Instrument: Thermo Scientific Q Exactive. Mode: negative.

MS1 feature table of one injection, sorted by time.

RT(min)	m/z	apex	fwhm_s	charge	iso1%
4.06	845.569	7.2e5	10	-	-
4.06	816.576	7.2e5	8	-	-
4.06	171.066	4.3e5	7	-	-
4.06	127.077	3.2e5	9	-	-
4.06	339.086	3.0e5	5	-	-
4.06	143.035	2.8e5	15	-	-
4.06	335.108	2.4e5	5	-	-
4.06	281.097	2.0e5	3	-	-
4.06	870.614	1.8e5	4	-	-
4.06	171.103	1.3e6	6	-	-
4.06	333.112	7.8e5	5	-	-
4.06	334.252	5.1e5	6	-	-
4.06	203.093	4.8e5	6	-	-
4.06	136.077	4.4e5	5	-	-
4.06	251.069	3.7e5	5	-	-
4.06	117.056	2.3e5	34	-	-
4.06	844.608	2.3e5	5	-	-
4.06	336.249	1.8e5	6	-	-
4.07	269.080	3.3e5	6	-	-
4.07	97.066	8.5e5	6	-	-
4.08	159.067	7.9e5	7	-	-
4.08	313.100	5.6e5	4	-	-
4.08	817.580	3.7e5	8	-	-
4.09	315.097	2.2e5	3	-	-
4.09	435.489	2.0e5	6	-	-
4.10	71.014	1.1e6	34	-	-
4.10	145.014	4.2e5	24	-	-
4.10	819.532	4.2e5	9	-	-
4.11	794.529	5.7e5	9	1	41
4.11	490.490	2.7e5	6	-	-
4.11	384.483	2.1e5	6	-	-
4.11	491.488	2.1e5	6	-	-
4.11	437.486	1.9e5	7	-	-
4.11	426.186	2.7e5	15	-	-
4.11	83.050	2.1e5	51	-	-
4.13	106.041	5.0e5	2	-	-
4.13	83.025	2.3e5	2	-	-
4.13	135.895	1.9e5	12	-	-
4.14	793.536	7.7e5	10	-	-
4.15	181.062	2.2e5	11	-	-
